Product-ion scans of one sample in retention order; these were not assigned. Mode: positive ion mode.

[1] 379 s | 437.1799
412.128   25; 409.159   45
407.122   21; 392.154   19
391.146   100; 379.214   23
373.137   39; 355.128   20
337.116   38; 319.188   19

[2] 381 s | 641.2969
639.299   12; 638.292   4
581.279   3; 579.281   8
519.255   4; 459.235   3
361.142   6; 345.133   5
344.137   19; 343.132   100

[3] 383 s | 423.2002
423.200   34; 409.157   18
393.149   12; 392.152   28
391.149   23; 363.180   23
356.126   12; 303.158   17
285.243   100; 254.249   16

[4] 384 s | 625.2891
623.034   26; 622.031   100
558.019   4; 540.008   12
528.323   2; 527.322   8
477.991   5; 475.994   3
445.315   8; 393.974   3

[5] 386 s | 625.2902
623.034   27; 622.032   100
558.019   4; 540.009   12
527.322   3; 477.991   5
475.995   3; 455.990   3
445.315   3; 393.972   3

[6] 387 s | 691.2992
691.297   71; 689.446   37
688.434   10; 649.307   12
648.310   38; 647.310   100
357.148   16; 225.007   19
145.049   12; 143.034   10

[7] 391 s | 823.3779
823.379   28; 821.526   100
820.511   15; 819.517   14
780.392   9; 779.386   26
225.008   6; 145.050   4
143.034   6; 133.087   5

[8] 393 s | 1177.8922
786.600   7; 785.596   13
767.586   3; 393.302   2
376.294   5; 375.291   19
359.287   4; 358.284   25
357.281   100; 339.270   6

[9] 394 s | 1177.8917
786.598   5; 785.597   9
767.586   2; 376.294   4
375.291   17; 359.289   5
358.284   26; 357.281   100
339.269   5; 155.071   7

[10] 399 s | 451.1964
449.290   18; 423.172   38
421.136   28; 405.164   72
391.212   33; 387.153   20
369.145   21; 351.134   19
331.190   25; 171.139   100

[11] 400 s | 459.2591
459.259   100; 457.279   1
420.223   2; 419.220   12
401.209   2; 389.188   1
339.251   1; 315.145   2
299.261   6; 195.004   2

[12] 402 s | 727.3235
727.320   86; 725.339   100
703.301   32; 685.291   23
667.297   45; 665.319   38
607.276   21; 605.297   18
285.187   18; 225.165   19

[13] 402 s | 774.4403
771.433   6; 771.375   6
463.266   26; 462.262   100
420.224   27; 419.220   98
401.208   15; 357.146   5
299.261   7; 155.071   8

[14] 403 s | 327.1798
327.179   100; 175.088   4

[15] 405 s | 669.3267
669.335   8; 667.330   13
666.322   11; 609.297   3
607.310   7; 606.299   6
546.282   4; 359.147   5
358.153   21; 357.149   100

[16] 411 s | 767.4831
767.483   100; 200.174   1
199.170   1

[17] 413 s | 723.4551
723.456   100; 721.445   5
721.351   8; 720.427   4
720.341   4; 665.320   3
399.183   3; 372.169   8
371.167   11; 133.087   3

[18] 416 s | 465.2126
437.192   54; 435.155   31
419.179   100; 401.168   41
385.293   31; 383.161   37
365.151   22; 308.295   21
291.287   21; 290.284   48

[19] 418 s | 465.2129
437.191   27; 435.151   20
419.181   36; 397.113   9
386.294   24; 385.296   100
383.158   21; 381.124   11
365.146   12; 290.290   14

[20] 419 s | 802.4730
800.423   3; 799.411   2
478.283   4; 477.282   24
476.278   100; 435.243   3
434.239   17; 433.236   82
415.226   13; 313.276   5

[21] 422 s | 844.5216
842.560   7; 841.554   14
841.418   6; 520.333   5
519.330   29; 518.326   100
460.256   12; 459.252   54
171.140   5; 104.108   25

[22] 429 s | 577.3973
577.398   100; 575.381   3
575.289   43; 574.367   3
521.277   1; 461.255   1
455.339   3; 297.245   1
171.140   2; 133.088   2

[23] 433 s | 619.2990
619.300   100; 617.372   8
563.275   3; 558.008   6
539.997   20; 499.353   5
477.982   8; 475.987   4
455.980   4; 393.964   4

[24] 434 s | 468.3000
407.233   15; 353.151   21
347.213   16; 328.289   23
327.283   100; 296.289   9
293.131   16; 173.020   8
155.007   67; 98.982   22

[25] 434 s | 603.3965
603.397   100; 601.379   25
547.279   5; 341.300   3
229.191   9; 173.130   4
159.114   3; 147.114   4
133.083   4; 89.058   4

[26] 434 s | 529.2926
527.308   64; 526.261   34
466.241   49; 229.191   100
173.130   63; 159.114   56
147.113   60; 145.100   44
131.083   43; 89.057   54

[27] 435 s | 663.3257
663.326   100; 661.393   4
660.875   1; 660.379   2
544.382   1; 543.380   3
177.110   1; 133.084   2
89.058   1

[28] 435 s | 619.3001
619.301   100; 617.370   7
558.007   8; 539.997   23
499.354   4; 477.982   9
475.986   4; 455.980   4
393.965   5; 133.084   6

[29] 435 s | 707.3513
707.351   100; 705.412   4
704.902   2; 704.403   3
649.310   2; 607.420   1
589.290   1; 587.405   2
177.110   1; 133.083   1

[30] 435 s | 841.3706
841.370   52; 839.427   100
837.989   3; 837.490   3
782.354   6; 781.351   16
721.330   6; 661.310   3
339.226   3; 279.206   4

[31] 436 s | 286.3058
286.307   36; 269.299   17
268.296   100

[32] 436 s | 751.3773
751.377   100; 749.437   3
748.931   2; 748.432   2
747.950   1; 651.447   1
631.431   1; 177.109   1
133.084   2; 89.058   1

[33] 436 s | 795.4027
795.403   100; 793.463   3
792.960   1; 792.465   2
791.976   1; 791.472   1
695.468   1; 694.469   2
693.466   1; 133.084   2

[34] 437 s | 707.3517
707.351   100; 705.413   4
704.904   3; 704.407   3
703.924   1; 649.309   1
587.405   2; 177.109   2
133.084   3; 89.058   2

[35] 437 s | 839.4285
839.428   100; 837.489   3
836.494   1; 781.350   3
739.497   2; 738.494   3
721.332   1; 177.110   1
133.083   2; 89.058   1

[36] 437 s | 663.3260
663.326   100; 661.388   6
660.877   3; 660.381   4
659.904   1; 543.379   3
247.203   1; 177.110   3
133.084   6; 89.059   3

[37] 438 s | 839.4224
839.422   100; 837.481   5
781.345   3; 739.491   2
738.487   3; 721.324   1
279.206   1; 177.107   1
133.083   3; 89.058   1

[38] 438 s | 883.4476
883.447   100; 881.505   6
881.397   1; 803.553   1
783.515   2; 782.514   4
781.508   1; 177.109   1
133.083   3; 89.058   2

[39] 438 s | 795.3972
795.397   100; 793.456   6
792.459   2; 791.970   1
695.468   2; 694.463   2
693.459   1; 177.108   2
133.082   3; 89.057   2

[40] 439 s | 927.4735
927.472   100; 925.531   9
925.419   2; 847.576   1
827.542   3; 826.538   5
825.534   1; 177.108   2
133.083   3; 89.058   1

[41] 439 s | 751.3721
751.372   100; 749.432   7
748.938   1; 748.435   3
747.944   1; 651.442   1
631.427   1; 177.108   2
133.083   5; 89.058   2

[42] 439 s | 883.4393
883.438   100; 881.496   16
803.544   1; 783.510   2
782.506   4; 781.501   1
257.239   1; 177.107   2
133.081   4; 89.057   2

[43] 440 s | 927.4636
927.463   100; 925.522   21
925.417   1; 847.572   1
827.535   3; 826.529   5
825.528   1; 177.106   3
133.081   5; 89.057   2

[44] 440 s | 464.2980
464.296   10; 451.188   7
446.288   7; 433.178   11
424.258   10; 415.167   7
311.305   9; 310.300   27
293.293   20; 292.290   100

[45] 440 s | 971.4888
971.487   100; 969.546   39
891.595   1; 871.560   3
870.555   6; 869.550   1
221.131   1; 177.106   3
133.082   6; 89.057   2

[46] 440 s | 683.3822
683.377   100; 681.705   5
681.393   10; 644.380   4
605.403   5; 451.215   3
407.190   3; 177.106   4
133.081   7; 89.057   5

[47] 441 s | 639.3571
639.352   100; 637.681   6
637.366   9; 600.858   4
600.356   7; 451.216   3
247.197   3; 177.106   4
133.081   9; 89.056   5

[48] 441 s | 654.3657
654.361   100; 652.687   4
652.352   7; 652.022   4
651.828   9; 651.325   14
451.215   3; 177.106   4
133.081   6; 89.057   4

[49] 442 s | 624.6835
624.677   100; 623.009   23
622.672   7; 622.008   90
578.344   4; 539.987   9
477.973   4; 177.106   4
133.081   8; 89.057   5

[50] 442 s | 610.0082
610.002   100; 608.330   9
607.995   8; 607.841   6
607.801   11; 607.341   7
607.300   14; 177.106   5
133.081   8; 89.057   5

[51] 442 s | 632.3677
630.313   34; 629.853   30
629.812   65; 629.313   100
451.215   39; 407.191   33
247.197   29; 177.106   37
133.081   73; 89.057   46

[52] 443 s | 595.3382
595.332   100; 593.661   8
593.330   10; 556.837   5
556.337   9; 301.148   14
180.097   5; 177.108   6
133.082   10; 89.058   7

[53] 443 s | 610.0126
610.007   100; 608.336   9
608.001   9; 607.850   5
607.807   8; 607.348   7
607.304   11; 177.108   4
133.082   8; 89.057   5

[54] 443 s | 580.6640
580.657   100; 578.986   11
578.652   12; 451.219   5
407.193   5; 247.200   4
177.107   6; 133.082   11
121.062   5; 89.058   8

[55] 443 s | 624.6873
624.682   64; 623.015   23
622.677   5; 622.013   100
558.003   3; 539.993   11
477.978   4; 177.108   3
133.082   5; 89.057   3

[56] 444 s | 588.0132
585.839   64; 585.336   95
585.294   87; 451.219   59
407.194   53; 301.148   59
177.107   53; 133.082   100
121.061   56; 89.058   70

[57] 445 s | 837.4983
837.494   100; 835.573   3
834.574   5; 291.230   2
247.205   2; 228.203   8
227.199   42; 177.111   5
133.085   10; 89.059   4

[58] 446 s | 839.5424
839.542   100; 838.009   5
837.508   5; 228.206   1
227.203   1

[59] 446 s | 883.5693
883.569   100; 882.037   2
881.535   3; 705.931   1
705.428   1; 228.206   1
227.203   2

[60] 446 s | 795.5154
795.516   100; 793.983   7
793.481   8; 227.203   1
133.087   1

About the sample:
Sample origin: Homo sapiens
Mass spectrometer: maXis
Preparation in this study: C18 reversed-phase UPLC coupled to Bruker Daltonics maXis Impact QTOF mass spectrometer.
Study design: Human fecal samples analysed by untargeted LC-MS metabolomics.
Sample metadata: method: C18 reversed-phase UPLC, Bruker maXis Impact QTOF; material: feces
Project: ONR - Human- QTOF
